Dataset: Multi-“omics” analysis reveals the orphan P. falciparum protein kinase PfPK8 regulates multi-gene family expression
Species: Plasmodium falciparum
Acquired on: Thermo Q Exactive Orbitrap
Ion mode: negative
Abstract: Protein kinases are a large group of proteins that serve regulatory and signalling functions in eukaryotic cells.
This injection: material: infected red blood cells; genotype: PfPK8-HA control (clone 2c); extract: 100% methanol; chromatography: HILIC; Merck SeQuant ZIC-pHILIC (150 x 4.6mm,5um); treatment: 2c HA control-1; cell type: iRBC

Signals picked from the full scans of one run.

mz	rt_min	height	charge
334.076	14.66	8.1e4	-
171.026	14.66	6.7e4	-
628.057	14.66	6.6e4	-
248.984	14.66	5.2e4	-
392.565	14.67	8.4e4	-
85.029	14.67	8.1e4	-
526.087	14.67	5.9e4	-
119.035	14.69	5.1e5	-
143.035	14.69	4.4e5	-
132.047	14.69	3.6e5	-
343.020	14.69	3.3e5	-
496.241	14.69	2.5e5	-
428.215	14.69	2.4e5	1
623.343	14.69	1.1e5	1
303.023	14.69	9.5e4	-
326.077	14.69	8.5e4	-
95.014	14.69	7.6e4	-
518.272	14.69	7.5e4	-
517.142	14.69	7.2e4	-
509.092	14.69	6.3e4	-
283.105	14.69	5.3e4	-
487.110	14.70	3.4e5	1
470.115	14.70	7.7e4	-
489.144	14.70	7.7e4	-
534.136	14.70	5.2e4	-
448.134	14.72	3.7e5	1
133.028	14.72	2.4e5	-
114.020	14.72	2.3e5	-
180.060	14.72	1.6e5	-
287.100	14.72	8.1e4	-
790.145	14.72	7.7e4	-
495.043	14.72	7.3e4	-
653.182	14.72	6.2e4	-
200.174	14.72	5.4e4	-
354.073	14.73	2.8e5	-
265.068	14.73	2.6e5	-
149.046	14.73	1.4e5	-
495.160	14.73	1.3e5	-
670.178	14.73	1.2e5	-
811.263	14.73	9.6e4	-
497.245	14.73	8.0e4	-
363.126	14.73	6.5e4	-
853.244	14.73	6.2e4	-
542.186	14.73	5.7e4	-
257.239	14.73	5.0e4	-
678.226	14.75	2.6e5	1
814.266	14.75	1.7e5	1
233.155	14.75	1.5e5	-
225.062	14.75	1.1e5	-
208.078	14.75	8.0e4	-
99.045	14.75	5.7e4	-
131.990	14.75	5.5e4	-
87.045	14.75	5.3e4	-
126.056	14.75	5.2e4	-
631.201	14.77	3.6e5	1
456.066	14.77	1.8e5	-
725.252	14.77	1.7e5	-
639.133	14.77	1.2e5	-
1044.357	14.77	8.8e4	-
337.078	14.77	7.4e4	-
498.163	14.77	7.2e4	-
994.329	14.77	6.7e4	-
908.318	14.77	6.2e4	-
362.122	14.78	3.9e5	-
132.012	14.78	3.8e5	-
229.012	14.78	2.9e5	-
789.141	14.78	2.9e5	-
132.050	14.78	2.0e5	-
972.207	14.78	1.4e5	1
861.293	14.78	1.4e5	1
112.972	14.78	8.0e4	-
302.101	14.78	5.5e4	-
997.333	14.78	5.4e4	-
346.056	14.80	1.6e5	-
242.080	14.80	1.6e5	-
154.028	14.80	1.5e5	-
1155.274	14.80	7.4e4	-
244.032	14.81	3.3e5	-
244.101	14.81	3.1e5	-
728.255	14.81	2.7e5	1
129.020	14.81	1.8e5	-
609.088	14.81	1.7e5	-
254.080	14.81	1.4e5	-
726.246	14.81	8.9e4	-
822.201	14.81	7.8e4	-
1047.365	14.81	7.1e4	-
175.025	14.81	5.8e4	-
167.035	14.83	4.5e5	-
545.189	14.83	2.6e5	-
205.160	14.83	1.7e5	-
864.296	14.83	1.3e5	-
911.322	14.83	1.0e5	-
610.193	14.83	7.8e4	-
300.086	14.83	7.5e4	-
294.179	14.83	5.7e4	-
193.124	14.83	5.5e4	-
155.060	14.83	5.1e4	-
200.070	14.84	4.7e5	-
337.128	14.84	3.3e5	-
681.228	14.84	3.2e5	1
